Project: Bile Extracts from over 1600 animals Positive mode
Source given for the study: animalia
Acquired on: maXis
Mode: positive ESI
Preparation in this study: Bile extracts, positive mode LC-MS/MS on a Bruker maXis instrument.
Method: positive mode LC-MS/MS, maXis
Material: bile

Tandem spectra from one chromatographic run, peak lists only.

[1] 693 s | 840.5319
mass_to_charge = [148.0094,189.0456,226.9535,526.2668,556.4837,559.2554,584.2979,585.2981,586.2778,705.5615,706.5901,769.4300,836.4979,836.7219,838.5170,840.5367];
int = [5.96,5.48,16.36,6.37,5.48,6.52,70.75,12.82,10.64,6.45,5.56,5.80,5.56,6.04,25.05,100.00];

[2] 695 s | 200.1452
mass_to_charge = [118.0783,119.0760,134.0661,158.0516,168.0902,169.0784,170.0983,171.1044,172.1096,175.0729,198.0969,198.1297,200.1447];
int = [6.41,5.55,5.47,5.69,6.12,7.92,74.51,57.86,8.14,10.01,4.97,5.55,100.00];

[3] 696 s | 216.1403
mass_to_charge = [156.0847,167.0803,168.0835,169.0786,182.1007,198.1285,199.1332];
int = [17.10,4.73,28.61,5.44,10.92,100.00,13.75];

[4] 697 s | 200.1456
mass_to_charge = [143.0731,154.0281,157.0936,158.0619,170.0668,170.0998,171.1039,172.1108,184.0906,198.1158,200.1456];
int = [5.64,4.31,10.39,5.45,5.51,47.73,37.01,6.34,4.56,4.75,100.00];

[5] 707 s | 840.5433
mass_to_charge = [143.0818,162.0463,226.9543,560.2769,569.3141,583.2934,584.1853,584.3011,585.2123,585.2704,585.3082,586.2913,587.3110,718.5273,838.5048,840.5419];
int = [2.82,2.98,11.49,3.07,2.86,3.31,2.78,68.55,4.01,6.46,11.65,2.86,3.56,3.11,10.02,100.00];

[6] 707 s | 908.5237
mass_to_charge = [158.9686,226.9437,310.0647,355.0850,445.1132,584.2147,584.2931,585.2571,585.3043,801.3992,838.5110,839.5107,840.5371,840.6936,841.4692,841.5274,842.5066,842.5388];
int = [9.72,8.64,5.07,5.14,5.64,6.14,19.07,7.35,9.93,5.22,12.50,7.50,100.00,4.79,17.50,35.79,13.22,16.21];

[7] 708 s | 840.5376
mass_to_charge = [158.9627,226.9459,559.2621,582.3027,584.1589,584.3013,585.3004,586.2747,586.3170,587.2906,703.5466,838.4817,838.5303,840.5373];
int = [5.12,3.63,2.88,3.59,5.01,71.78,20.59,5.80,9.57,4.04,2.88,5.98,12.85,100.00];

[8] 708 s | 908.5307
mass_to_charge = [175.0258,226.9564,277.2164,584.2985,585.2740,592.2943,627.4492,774.6469,838.5453,839.5329,840.2988,840.3508,840.4193,840.5399,841.4083,841.5318,842.5115,842.5497];
int = [4.61,9.83,5.02,22.57,8.81,5.15,4.75,4.54,18.92,9.29,4.75,5.42,13.35,100.00,6.71,47.73,14.10,16.33];

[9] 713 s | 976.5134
mass_to_charge = [158.9676,226.9522,319.2258,584.2973,585.2867,586.3030,838.4222,838.5211,840.3324,840.5490,841.5388,842.5338,843.4800,843.5432,904.6894,905.7247,908.5499];
int = [7.64,5.84,5.47,18.58,8.09,5.77,6.52,12.96,5.09,100.00,54.69,19.10,5.32,6.96,5.02,7.71,6.07];

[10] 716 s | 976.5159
mass_to_charge = [142.9389,157.1063,226.9521,584.2756,585.2787,585.3124,616.2460,838.5393,839.5192,840.5349,841.2676,841.5414,842.5487,843.5377,904.7250,908.5348,909.5612,910.5751];
int = [7.50,4.07,8.42,11.44,6.97,6.68,4.94,20.34,5.23,100.00,4.13,46.95,34.28,6.22,7.32,5.29,4.65,4.65];

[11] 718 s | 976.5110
mass_to_charge = [226.9542,584.2610,584.3008,585.2941,838.5381,839.5339,840.3461,840.4240,840.5419,841.4442,841.5357,842.5474,843.5257,904.7512];
int = [12.84,6.94,12.38,8.23,10.77,5.23,6.52,12.84,100.00,6.37,55.37,25.78,8.03,4.61];

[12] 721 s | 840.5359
mass_to_charge = [584.1386,584.2943,585.1852,585.2979,586.2944,838.5316,840.5364];
int = [2.50,53.42,2.33,18.74,7.85,7.31,100.00];
